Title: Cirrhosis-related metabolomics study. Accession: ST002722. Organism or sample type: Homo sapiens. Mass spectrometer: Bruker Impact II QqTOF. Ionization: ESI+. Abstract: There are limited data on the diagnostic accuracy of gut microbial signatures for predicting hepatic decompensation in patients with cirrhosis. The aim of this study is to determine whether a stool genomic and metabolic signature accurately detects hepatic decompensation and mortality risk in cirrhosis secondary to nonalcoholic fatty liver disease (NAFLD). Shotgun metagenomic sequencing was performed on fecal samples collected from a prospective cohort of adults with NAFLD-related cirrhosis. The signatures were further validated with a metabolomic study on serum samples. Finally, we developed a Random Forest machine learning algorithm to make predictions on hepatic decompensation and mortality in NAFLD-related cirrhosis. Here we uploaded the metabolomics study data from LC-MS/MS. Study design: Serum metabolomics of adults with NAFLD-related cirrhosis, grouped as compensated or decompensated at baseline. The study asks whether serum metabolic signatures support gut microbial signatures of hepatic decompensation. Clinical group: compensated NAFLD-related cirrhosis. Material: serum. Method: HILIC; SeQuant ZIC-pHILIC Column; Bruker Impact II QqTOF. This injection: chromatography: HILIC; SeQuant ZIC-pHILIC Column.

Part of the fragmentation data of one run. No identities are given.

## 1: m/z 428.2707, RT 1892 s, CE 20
ABUNDANT | 393.2405 / 313.2732 / 119.0849

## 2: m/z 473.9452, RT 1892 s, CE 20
ABUNDANT | 464.9585

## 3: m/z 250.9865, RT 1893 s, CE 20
ABUNDANT | 250.9875 / 241.9847 / 223.9755 / 196.9651

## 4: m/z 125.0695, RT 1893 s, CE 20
ABUNDANT | 125.0701

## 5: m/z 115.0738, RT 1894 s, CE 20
ABUNDANT | 72.0806 / 70.0657

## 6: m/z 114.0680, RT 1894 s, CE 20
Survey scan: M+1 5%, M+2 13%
ABUNDANT | 114.0670 / 70.0652

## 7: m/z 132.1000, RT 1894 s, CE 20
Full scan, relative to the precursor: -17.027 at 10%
ABUNDANT | 86.0966

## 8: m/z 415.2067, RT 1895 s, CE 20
ABUNDANT | 119.0852

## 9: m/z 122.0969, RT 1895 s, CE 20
ABUNDANT | 122.0952

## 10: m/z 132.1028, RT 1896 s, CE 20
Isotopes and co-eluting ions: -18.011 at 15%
ABUNDANT | 86.0962

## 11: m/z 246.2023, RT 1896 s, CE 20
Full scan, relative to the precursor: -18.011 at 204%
ABUNDANT | 246.2045

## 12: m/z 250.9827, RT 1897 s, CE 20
ABUNDANT | 241.9863 / 223.9750 / 196.9638

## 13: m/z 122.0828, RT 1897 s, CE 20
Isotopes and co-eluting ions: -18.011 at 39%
ABUNDANT | 122.0965

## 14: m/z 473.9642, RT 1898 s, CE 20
ABUNDANT | 464.9571

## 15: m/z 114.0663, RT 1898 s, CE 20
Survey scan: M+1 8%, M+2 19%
ABUNDANT | 114.0658 / 70.0651

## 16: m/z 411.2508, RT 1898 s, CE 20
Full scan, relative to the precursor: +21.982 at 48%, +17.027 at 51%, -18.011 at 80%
ABUNDANT | 119.0858

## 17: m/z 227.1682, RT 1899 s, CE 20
ABUNDANT | 109.1012 / 95.0856 / 83.0852 / 81.0701 / 67.0537

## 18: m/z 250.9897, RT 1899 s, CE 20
ABUNDANT | 250.9872 / 241.9864 / 223.9763 / 196.9653

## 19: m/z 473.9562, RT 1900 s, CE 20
ABUNDANT | 473.9584 / 464.9560

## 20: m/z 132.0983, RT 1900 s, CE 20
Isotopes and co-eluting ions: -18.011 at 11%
ABUNDANT | 89.0713 / 86.0956

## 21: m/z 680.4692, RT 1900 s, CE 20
ABUNDANT | 664.4620 / 663.4537
LESS ABUNDANT | 665.4689 / 607.3889

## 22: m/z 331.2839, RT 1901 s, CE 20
ABUNDANT | 91.0542

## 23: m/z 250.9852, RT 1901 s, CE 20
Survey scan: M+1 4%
ABUNDANT | 250.9866 / 241.9858 / 223.9755 / 196.9645

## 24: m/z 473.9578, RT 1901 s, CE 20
ABUNDANT | 473.9563 / 464.9569

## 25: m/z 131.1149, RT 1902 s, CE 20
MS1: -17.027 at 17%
ABUNDANT | 86.0967
LESS ABUNDANT | 89.0703

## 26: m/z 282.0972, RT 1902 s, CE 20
ABUNDANT | 265.0022 / 73.0285

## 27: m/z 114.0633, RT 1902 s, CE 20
ABUNDANT | 114.0670 / 70.0647

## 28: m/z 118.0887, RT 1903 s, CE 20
ABUNDANT | 72.0807

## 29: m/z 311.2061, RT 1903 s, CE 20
ABUNDANT | 149.0234 / 91.0547

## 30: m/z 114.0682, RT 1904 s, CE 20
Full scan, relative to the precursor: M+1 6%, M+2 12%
ABUNDANT | 114.0658 / 70.0651

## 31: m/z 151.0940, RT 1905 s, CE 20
ABUNDANT | 150.0897

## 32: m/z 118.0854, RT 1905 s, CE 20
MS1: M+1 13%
ABUNDANT | 72.0809

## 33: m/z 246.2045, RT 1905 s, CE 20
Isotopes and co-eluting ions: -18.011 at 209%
ABUNDANT | 246.2059

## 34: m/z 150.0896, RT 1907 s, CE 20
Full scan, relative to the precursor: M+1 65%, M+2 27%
ABUNDANT | 150.0897

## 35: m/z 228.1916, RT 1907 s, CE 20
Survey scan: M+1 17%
ABUNDANT | 95.0854 / 81.0705

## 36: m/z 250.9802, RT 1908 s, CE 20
ABUNDANT | 241.9860 / 223.9751 / 196.9647

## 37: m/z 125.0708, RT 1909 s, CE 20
ABUNDANT | 125.0710

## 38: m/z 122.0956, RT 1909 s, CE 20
ABUNDANT | 122.0955

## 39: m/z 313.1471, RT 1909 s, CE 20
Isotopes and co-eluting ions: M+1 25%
ABUNDANT | 149.0216 / 91.0542

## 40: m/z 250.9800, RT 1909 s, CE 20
ABUNDANT | 241.9865 / 223.9762 / 196.9658

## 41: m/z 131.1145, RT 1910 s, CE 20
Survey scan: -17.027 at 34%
ABUNDANT | 86.0964

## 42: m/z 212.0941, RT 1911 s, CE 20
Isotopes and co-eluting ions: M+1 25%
ABUNDANT | 212.0946

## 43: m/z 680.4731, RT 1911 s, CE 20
ABUNDANT | 664.4568 / 663.4564
LESS ABUNDANT | 665.4620 / 607.3901

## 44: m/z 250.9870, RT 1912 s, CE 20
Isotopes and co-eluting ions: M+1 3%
ABUNDANT | 250.9873 / 241.9860 / 223.9758 / 196.9647

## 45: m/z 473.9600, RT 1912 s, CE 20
ABUNDANT | 473.9556 / 464.9576

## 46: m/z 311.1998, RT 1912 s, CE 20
ABUNDANT | 311.1996 / 149.0243 / 91.0541

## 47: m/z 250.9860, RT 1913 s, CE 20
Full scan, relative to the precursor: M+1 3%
ABUNDANT | 250.9868 / 241.9861 / 223.9757 / 196.9641

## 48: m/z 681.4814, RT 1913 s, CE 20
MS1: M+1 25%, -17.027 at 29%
ABUNDANT | 664.4528 / 663.4517
LESS ABUNDANT | 607.3923

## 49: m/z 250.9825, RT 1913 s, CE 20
ABUNDANT | 241.9863 / 223.9750 / 196.9649

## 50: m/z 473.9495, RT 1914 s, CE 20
ABUNDANT | 473.9557

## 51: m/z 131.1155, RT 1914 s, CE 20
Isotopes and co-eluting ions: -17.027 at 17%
ABUNDANT | 86.0961
LESS ABUNDANT | 89.0699

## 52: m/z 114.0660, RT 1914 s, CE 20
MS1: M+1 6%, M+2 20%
ABUNDANT | 114.0660 / 70.0650

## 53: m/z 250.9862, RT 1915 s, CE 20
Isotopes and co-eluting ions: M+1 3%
ABUNDANT | 250.9880 / 241.9858 / 223.9759 / 196.9657

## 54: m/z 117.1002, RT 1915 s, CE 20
ABUNDANT | 72.0807
LESS ABUNDANT | 70.0655

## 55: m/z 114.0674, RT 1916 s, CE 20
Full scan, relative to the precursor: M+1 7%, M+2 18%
ABUNDANT | 114.0650 / 70.0653

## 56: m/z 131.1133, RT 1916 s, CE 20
ABUNDANT | 86.0966

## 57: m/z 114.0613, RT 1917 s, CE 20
ABUNDANT | 70.0647

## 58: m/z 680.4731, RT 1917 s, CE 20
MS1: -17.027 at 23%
ABUNDANT | 664.4565 / 663.4536 / 607.3885
LESS ABUNDANT | 608.3965

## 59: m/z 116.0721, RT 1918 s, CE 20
ABUNDANT | 72.0807 / 70.0654

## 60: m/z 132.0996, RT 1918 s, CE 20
ABUNDANT | 86.0962
